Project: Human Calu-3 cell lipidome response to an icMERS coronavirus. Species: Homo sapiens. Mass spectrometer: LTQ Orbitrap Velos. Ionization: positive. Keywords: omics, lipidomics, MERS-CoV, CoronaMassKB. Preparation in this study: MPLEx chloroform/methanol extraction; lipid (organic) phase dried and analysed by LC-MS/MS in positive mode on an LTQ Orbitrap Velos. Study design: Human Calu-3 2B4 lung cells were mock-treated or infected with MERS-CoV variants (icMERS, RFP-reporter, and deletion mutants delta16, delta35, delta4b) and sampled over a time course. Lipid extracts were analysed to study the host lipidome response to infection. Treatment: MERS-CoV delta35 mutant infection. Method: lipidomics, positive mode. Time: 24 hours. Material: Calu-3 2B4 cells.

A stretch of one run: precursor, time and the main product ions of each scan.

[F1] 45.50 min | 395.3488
M/Z	abundance
95.0804	48
97.0518	56
109.0781	57
121.0691	33
123.0494	49
125.0796	47
135.1065	41
137.0568	63
149.0212	40
151.1006	75
165.1109	28
167.1791	43
191.2250	62
207.0760	28
223.2198	33
233.2245	76
235.2433	29
293.3084	31
295.3159	31
307.1813	49
319.3184	33
333.3474	31
334.4035	43
335.3580	84
359.3094	291
359.9101	28
377.3367	1000
378.3722	53

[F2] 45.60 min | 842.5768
M/Z	abundance
184.1089	133
198.8950	90
437.3763	142
463.3376	711
464.3676	351
470.3576	256
485.3303	729
486.2723	642
487.3725	86
518.5635	190
577.6363	97
643.8331	86
645.5089	79
657.6776	1000
662.5755	99
667.2232	83
680.5590	105
721.6329	81
723.7345	306
741.5192	122
757.7811	95
782.6217	280
783.6410	173
784.4776	149
786.4814	108
807.3538	176
824.7162	563
825.5162	157

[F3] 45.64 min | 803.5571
M/Z	abundance
203.0617	70
204.0814	52
219.1094	1000
220.0869	803
221.0794	213
561.3044	24
729.3846	32
730.4222	87
784.9618	26
785.7636	92
786.5343	240

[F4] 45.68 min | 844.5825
M/Z	abundance
119.8703	27
184.0737	222
195.0033	82
252.2682	140
264.2691	1000
282.2784	125
395.1467	27
463.2227	58
464.2276	51
504.5001	34
541.4779	37
656.2723	25
657.5974	29
664.0214	24

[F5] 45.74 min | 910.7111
M/Z	abundance
219.1437	52
282.9492	211
284.0244	92
284.9786	89
345.1402	35
433.2628	36
473.2123	41
474.3650	142
494.5983	39
507.2224	36
622.5154	33
626.5397	56
628.5995	77
647.8232	78
648.5986	291
649.6980	480
650.5763	1000
651.6614	85
670.7606	37
692.3860	156
712.0591	42
791.4897	90
792.2781	53
809.6996	45
825.6198	59
867.9686	75
892.5264	77
893.6075	98

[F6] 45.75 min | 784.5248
M/Z	abundance
125.0003	25
146.9814	24
184.0735	1000
203.1444	21
219.1746	120
220.1785	48
228.2034	28
313.2737	87
446.2387	26
541.4747	22
599.5072	58

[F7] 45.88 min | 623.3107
M/Z	abundance
151.1142	24
249.2664	80
267.1877	1000
322.0540	634
367.3475	20
433.2936	36
434.2721	32
511.2983	38
563.4703	58
564.7631	21
565.5826	40
566.3674	42
567.3495	167
604.6376	180
605.6716	459
606.3434	883

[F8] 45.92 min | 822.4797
M/Z	abundance
184.1066	133
368.1451	48
386.2413	130
459.5009	150
480.2634	45
483.3466	130
484.3888	35
521.5496	42
603.5483	42
604.3934	1000
622.2927	51
623.5439	681
624.1679	112
628.1465	38
637.6702	72
650.5982	80
681.6507	55
704.6223	76
721.7095	40
762.5849	50
763.7928	218
766.5995	57
790.6952	42
793.5341	99
794.4684	98
804.7510	309
806.0826	60
813.7079	56

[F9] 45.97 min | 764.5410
M/Z	abundance
184.1063	429
295.1775	180
321.3866	83
328.3344	136
386.3747	137
401.3528	203
434.8470	98
476.3663	210
509.3658	82
546.5060	85
547.4027	133
575.6264	219
580.0264	304
581.3367	219
623.6647	810
631.7673	103
633.6284	143
641.7828	213
647.5732	826
704.5602	123
705.6135	185
706.8676	232
721.5561	414
722.6454	138
729.6992	84
745.9328	187
746.5892	1000
747.5549	471

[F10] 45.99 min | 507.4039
M/Z	abundance
225.1328	31
253.1279	64
405.4325	21
419.3777	29
425.3635	21
446.4835	22
447.5010	87
448.5333	77
449.6886	47
452.5529	22
460.6555	25
461.4338	40
465.7424	23
472.5584	22
489.5463	1000

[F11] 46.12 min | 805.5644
M/Z	abundance
219.0992	34
220.2173	24
241.0881	115
370.1689	647
588.3655	1000
588.9987	36

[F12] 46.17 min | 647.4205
M/Z	abundance
479.2354	101
535.2980	692
591.3600	1000
647.4234	651

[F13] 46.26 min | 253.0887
M/Z	abundance
59.0711	434
107.1175	34
115.0600	27
120.9924	20
125.1506	29
133.0507	25
135.1423	27
138.1273	45
139.1130	20
147.1604	25
149.0336	23
151.0878	104
169.0023	48
175.0486	51
177.1089	46
178.2205	62
193.0862	346
195.0104	1000
196.0948	210
199.2491	47
207.1715	61
208.0218	25
211.0954	491
217.1480	77
234.1968	55
235.1516	806
236.1602	128

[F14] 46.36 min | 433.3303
M/Z	abundance
85.0253	454
99.0628	201
127.0844	570
141.0508	657
148.9653	926
165.1013	42
167.0245	43
207.1414	44
211.0307	27
245.1776	26
275.1321	1000
279.3232	29
289.0529	873
293.1420	369
307.1978	250
318.8852	41
320.9496	172
322.9751	153
348.3837	37
373.3184	39
375.3952	31
377.3107	32
383.4523	46
387.4547	39
397.3336	33
414.4012	60
415.3994	511
416.3582	144

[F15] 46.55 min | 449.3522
M/Z	abundance
83.1071	20
87.0564	27
99.1014	261
100.0665	157
141.0516	990
142.0701	711
143.0982	178
149.0347	146
150.0083	112
151.0331	77
167.0184	30
289.2159	429
290.1837	891
291.1617	1000
307.3034	73
308.2398	225
309.2819	184
319.3720	27
389.4047	37
391.4450	62
393.1395	64
430.4655	40
431.4465	272
432.4669	37

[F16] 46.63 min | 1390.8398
M/Z	abundance
641.5758	605
686.3077	94
687.6043	937
782.8770	290
811.2949	236
867.8303	855
930.8531	615
950.6721	213
1109.9025	329
1126.5848	378
1140.9534	145
1210.7184	166
1295.5566	149
1303.7330	846
1312.5828	318
1317.3191	1000
1326.0693	670
1329.4747	763
1332.6559	213
1337.8638	304
1345.0601	380
1347.7324	607
1372.2405	449
1373.0908	560
1373.7570	367

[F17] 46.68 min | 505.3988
M/Z	abundance
149.0658	26
151.1547	34
252.2405	30
256.3160	29
271.2337	41
293.1106	112
334.0288	235
343.3704	119
347.1651	75
351.3911	47
370.1212	27
389.4127	23
391.3756	70
392.1571	47
393.4373	109
417.1826	60
429.4910	36
431.3942	53
445.2398	90
447.6964	27
451.0796	28
469.5600	114
487.5828	1000
488.4803	271
497.4682	68

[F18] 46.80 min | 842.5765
M/Z	abundance
184.0025	308
437.2308	205
463.3465	597
466.2852	193
485.3580	204
486.2912	232
487.2954	206
502.5932	125
512.3282	247
518.6765	258
657.8280	1000
659.4186	184
670.9191	159
701.7625	193
726.8546	151
741.6363	987
742.6387	123
754.8718	197
775.4547	177
782.7228	422
783.7988	146
796.8284	153
799.0943	144
807.9735	224
810.8866	148
823.7925	123
824.6334	585
825.4581	549

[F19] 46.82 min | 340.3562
M/Z	abundance
72.0841	62
93.0875	63
102.0581	82
106.8927	51
109.0973	111
121.0535	95
127.0364	37
137.1143	126
184.2258	41
194.1765	51
194.9142	39
221.1460	79
226.1680	43
247.2463	141
251.1758	103
263.2579	56
266.2947	272
267.1264	45
277.0851	39
280.3105	152
298.1614	75
299.1432	103
308.9242	70
312.2982	76
322.3424	1000
323.2285	535
324.9990	47
336.1875	102

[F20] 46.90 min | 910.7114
M/Z	abundance
267.1588	218
283.0770	394
311.3067	360
463.6909	331
470.4510	348
563.6944	221
581.3384	358
582.2543	335
604.3904	251
649.7200	352
650.6246	1000
651.5577	415
692.4549	291
711.5323	714
716.5702	228
726.6614	438
727.4756	225
766.9223	426
773.3542	227
791.7902	255
824.7476	238
825.5356	358
837.1637	431
852.2488	420
879.7097	311
892.8445	289
893.6987	695
894.4754	269

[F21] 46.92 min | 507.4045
M/Z	abundance
99.8595	259
109.1010	490
112.1028	290
123.1166	389
225.0095	357
243.0164	1000
253.0379	344
256.1631	276
259.0141	462
353.3876	253
384.1427	316
489.4619	405
497.4476	305

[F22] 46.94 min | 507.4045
M/Z	abundance
200.1401	22
224.8415	37
237.1633	25
239.1387	25
240.9905	34
243.0394	31
251.2727	25
253.0275	85
263.2224	25
271.1600	33
277.3032	25
353.2909	28
404.3566	26
409.4320	40
417.4474	41
431.6913	32
441.5104	24
447.5187	141
448.5229	41
449.4897	50
450.5313	27
451.4690	28
461.5268	89
463.7021	27
477.4565	24
488.7047	180
489.5054	1000
490.4897	221

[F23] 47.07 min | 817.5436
M/Z	abundance
163.1116	51
184.0735	133
198.9746	600
216.9849	51
219.1746	1000
283.0187	45
308.1248	33
325.2112	29
461.2044	71
463.2205	88
513.2596	27
515.2740	54
535.2414	24
537.2574	64
743.4634	25
799.4901	23

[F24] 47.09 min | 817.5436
M/Z	abundance
179.0998	40
198.8998	176
203.0587	80
219.1148	1000
461.3138	63
463.2846	65
464.2631	22
470.2739	36
526.4545	106
535.4377	78
537.3530	41
576.2615	142
632.4335	121
663.6627	36
688.3804	296
743.8505	171
744.5386	406
799.6164	80
800.6693	47

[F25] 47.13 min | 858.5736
M/Z	abundance
135.9810	26
184.0734	1000
207.9982	114
227.1786	25
247.1868	28
276.8562	25
283.0194	246
284.0230	42
329.0267	22
364.2116	32
404.7475	31
420.1472	25
433.3515	22
494.7181	22
516.9890	26
545.7125	24
559.7317	25
576.5123	29
651.5305	42
663.7097	27
675.5306	36
745.5293	29
827.0989	25
846.6349	28

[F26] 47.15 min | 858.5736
M/Z	abundance
183.9006	375
208.0085	133
283.0338	454
284.0578	155
342.0654	145
447.4771	129
456.8057	170
474.4023	134
488.3409	157
505.4482	305
576.5319	336
598.6697	744
616.5818	150
630.9370	226
659.7883	788
673.6996	942
683.5115	147
771.5684	782
776.7254	160
784.6411	222
785.5817	277
798.7177	254
799.6354	1000
800.6479	561
814.6167	318
839.9241	180
840.7401	809
841.7154	221

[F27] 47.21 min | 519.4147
M/Z	abundance
137.1163	27
151.1027	33
264.2277	89
305.0968	27
363.3866	50
381.3166	34
391.7280	27
401.3398	28
405.3379	25
407.3390	35
419.2651	50
429.3796	44
443.5316	50
457.4875	40
459.4480	134
461.3775	73
463.3100	425
465.2428	53
473.4613	28
475.4810	43
483.4095	72
500.5558	51
501.5316	1000
502.5150	140
503.3354	35
508.0183	47
510.2918	25
510.9807	29

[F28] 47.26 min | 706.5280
M/Z	abundance
183.9981	1000
184.9884	283
186.0314	101
259.0542	22
469.3958	23
470.4650	46
688.6945	35

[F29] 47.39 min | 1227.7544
M/Z	abundance
424.0245	69
463.2704	129
616.4990	93
641.1937	93
662.4782	69
704.6379	281
737.6412	92
755.7845	146
844.7969	688
865.6257	128
870.3121	189
897.7819	123
903.5582	132
905.6279	75
910.8139	98
915.4544	267
919.4859	76
924.1243	201
929.7986	116
939.9512	75
1107.4642	232
1126.3718	160
1142.6670	357
1154.0680	177
1165.5673	117
1196.1278	438
1198.0743	132
1209.7222	1000

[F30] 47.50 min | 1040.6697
M/Z	abundance
518.6025	67
536.5511	325
554.6332	34
698.7432	57
715.3163	21
839.6346	21
860.6946	163
878.7398	46
880.3969	22
881.8862	29
899.6478	23
920.7126	31
929.7570	69
930.8248	43
955.6236	216
966.7811	35
980.8237	65
981.6413	34
1005.4739	39
1022.7419	1000
1023.6309	28

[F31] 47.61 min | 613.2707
M/Z	abundance
239.1577	660
269.1599	27
327.2689	466
339.9908	351
594.8423	74
596.1526	1000

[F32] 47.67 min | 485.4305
M/Z	abundance
300.3418	122
301.2657	63
329.1617	184
330.1876	367
331.2107	63
343.2676	224
344.1435	380
345.2744	92
353.3178	43
359.3114	99
395.4647	46
401.3622	76
411.2673	48
422.4757	68
426.3163	42
427.4250	133
428.4259	64
429.3499	132
449.4133	49
456.5513	49
466.5672	180
467.4107	1000
468.4321	166
476.5824	86

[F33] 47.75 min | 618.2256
M/Z	abundance
380.0321	57
435.5062	51
455.4641	46
469.3227	61
475.4990	48
503.6775	67
525.5927	50
529.6019	55
530.7165	75
533.3626	47
534.1771	49
543.4600	65
557.5256	209
558.5204	155
559.3886	156
567.5134	42
574.8896	45
575.9314	48
581.4388	56
583.6026	62
585.3263	89
586.6580	45
588.5054	46
589.3895	46
597.6594	43
599.5769	964
600.5441	1000
601.4565	193

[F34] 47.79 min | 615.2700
M/Z	abundance
203.1166	24
229.8433	21
239.1385	462
240.2867	152
241.2774	121
270.2198	21
327.3205	305
328.3317	423
329.3300	61
340.0714	123
341.0938	103
341.9995	335
381.3869	28
415.3681	24
555.7378	24
596.3001	109
597.6334	345
598.3094	1000
607.1185	24

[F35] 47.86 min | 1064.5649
M/Z	abundance
276.2675	110
385.3607	120
433.2228	122
535.6157	112
589.7794	117
617.5567	183
618.3995	283
625.6924	121
720.5432	121
735.4528	151
814.7380	156
820.7546	113
900.7125	230
901.7180	1000
902.8345	647
918.8687	132
920.7997	195
936.4188	267
956.7828	153
977.6018	239
979.7401	936
980.5425	179
991.9737	295
1004.8385	620
1026.7479	130
1028.1064	143
1046.2126	168
1046.9258	754

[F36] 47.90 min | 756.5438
M/Z	abundance
183.9803	1000
185.0299	261
186.0733	164
469.4683	28
606.5661	21
615.5127	35
655.5439	23
697.7313	62
698.6143	23
714.6816	28
738.5541	79

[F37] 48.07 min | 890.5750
M/Z	abundance
184.0737	28
268.9825	31
286.9907	1000
287.9938	140
728.4639	21
803.5557	110
872.5107	22

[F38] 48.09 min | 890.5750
M/Z	abundance
286.9182	1000
287.9271	152
608.4442	32
626.6513	48
647.6880	21
648.7122	62
649.6861	31
705.9409	35
726.7597	25
728.6662	46
777.3401	21
789.5732	77
790.5573	22
803.6602	259
804.6907	26
818.2483	27
830.3879	21
830.9946	22
832.0422	27
865.5556	26
872.7792	78
873.7554	30

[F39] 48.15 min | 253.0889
M/Z	abundance
59.0866	404
99.0538	40
113.0681	47
123.1010	74
135.0910	77
137.0843	27
138.0981	58
147.1385	35
149.1778	52
151.1750	61
165.1025	65
168.9928	58
175.0961	69
177.1207	63
178.1785	89
179.1700	39
189.2175	63
192.0810	36
193.0712	384
195.0026	825
196.1133	235
197.1167	76
207.1612	107
209.2512	34
210.9835	761
217.2113	127
235.1932	1000
236.2033	259

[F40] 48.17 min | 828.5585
M/Z	abundance
184.1470	225
476.3487	64
492.5941	72
502.5584	57
514.0212	67
520.4631	50
574.2825	66
600.4580	64
608.5164	76
629.7617	320
643.8320	112
645.6696	381
714.7589	33
741.6391	103
743.7944	212
748.4814	91
752.8232	31
754.6422	35
768.6159	199
769.6227	1000
770.8326	186
784.9827	32
786.7739	46
792.7457	89
807.6269	32
809.8710	53
810.7755	389
811.6675	329

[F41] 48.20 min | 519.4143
M/Z	abundance
177.1472	45
197.2067	62
245.2763	46
262.2199	80
265.2318	56
275.9089	33
281.3385	49
295.3283	34
305.3701	37
405.4739	34
407.8034	81
423.4332	31
425.4698	33
431.6803	55
445.4554	48
448.7740	34
452.8882	39
461.5523	67
463.4957	55
473.5634	97
474.9642	51
477.4016	64
483.5429	107
487.5347	56
500.6966	94
501.5562	1000
502.4216	147
510.3907	52

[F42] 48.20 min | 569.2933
M/Z	abundance
401.1073	188
457.1697	1000
513.2324	148

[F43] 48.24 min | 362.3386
M/Z	abundance
97.1091	152
165.2076	229
166.9953	108
183.0141	269
186.1602	109
206.1651	160
210.1408	180
215.0925	138
221.2625	224
224.2516	141
243.1968	180
249.2691	244
261.0413	136
263.3243	138
264.1849	91
265.2318	126
281.1201	283
291.2249	183
304.1671	219
307.8368	127
314.3132	133
318.3532	126
321.0862	344
330.1152	87
335.3529	152
343.7301	494
344.4157	1000
345.3947	630

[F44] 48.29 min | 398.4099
M/Z	abundance
111.0778	24
123.0780	37
165.1292	24
184.2092	28
198.9771	86
217.2566	22
251.1647	25
269.3310	23
271.2822	25
281.1753	22
285.3273	26
292.2774	25
299.1555	439
309.3101	144
324.2226	58
328.3996	93
339.1842	23
340.3360	34
341.1188	31
343.2067	23
352.4030	55
354.3518	60
356.3828	49
362.2855	25
368.4521	34
380.3452	1000
381.3637	361
381.9799	79

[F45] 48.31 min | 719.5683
M/Z	abundance
183.9712	1000
701.5667	177

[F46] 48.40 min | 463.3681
M/Z	abundance
85.0546	374
99.0488	446
100.1174	185
141.0808	548
142.0777	471
149.0475	138
149.9498	132
155.1141	377
156.1094	285
157.0858	120
164.9902	309
211.0352	197
289.1673	228
290.2097	557
291.2065	455
295.2026	163
303.1648	196
304.2115	402
305.1904	509
308.2245	368
309.2239	271
321.2460	134
322.2657	293
323.2536	247
333.2303	268
351.2120	705
445.5084	1000
446.3906	285

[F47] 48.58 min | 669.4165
M/Z	abundance
209.2182	38
295.2462	39
312.3603	51
376.8367	79
480.5876	49
481.4734	40
494.2428	38
511.4676	73
512.5917	75
528.5573	220
544.6415	52
545.6728	74
546.6235	38
551.6405	51
577.6682	49
593.5662	68
597.6949	42
609.6225	102
611.4634	1000
613.4093	73
626.4985	221
631.6937	47
633.6471	76
637.6680	40
650.6753	39
651.6851	577
652.6348	119
660.6760	63

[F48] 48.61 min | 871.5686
M/Z	abundance
90.1224	50
95.0855	57
104.0881	44
184.0732	166
261.0377	109
269.2265	111
283.0194	1000
287.2361	116
295.2451	85
313.2557	98
343.2656	90
368.6765	43
369.2784	123
371.2961	59
407.2581	50
421.3854	47
453.8715	45
505.2315	339
524.8755	56
552.1788	48
580.1249	45
589.5197	176
611.5424	838

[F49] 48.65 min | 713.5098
M/Z	abundance
154.9182	307
194.9596	42
210.9630	280
239.2201	57
247.1860	113
265.2063	388
285.2267	87
295.2380	60
303.2259	277
321.2578	103
375.2275	523
393.2375	493
401.2684	154
419.2385	123
431.3391	46
449.2975	226
457.3004	85
475.3030	136
503.4498	47
577.5790	1000
578.5936	107
614.4745	38
653.5927	42
654.6743	37
655.5491	44
657.5363	35
695.6052	44
696.5421	39

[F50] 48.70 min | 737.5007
M/Z	abundance
92.8870	51
126.0904	48
168.8221	60
184.0736	1000
185.0773	163
331.1759	46
354.7543	46
421.7327	58
554.4902	218
580.3524	51
678.4921	87
705.4316	69

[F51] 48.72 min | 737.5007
M/Z	abundance
184.0111	476
314.2713	36
383.3982	32
464.5602	83
465.5462	83
473.3924	40
482.4223	1000
483.4466	787
548.6289	53
549.4661	48
550.8312	34
552.6882	92
563.5299	35
596.5612	91
639.5854	85
661.6014	80
674.4645	49
676.7325	56
677.6334	215
678.6606	505
679.6597	281
693.7749	45
701.7421	40
705.7475	39
708.2771	35
718.8060	122
719.8032	328
720.7520	82
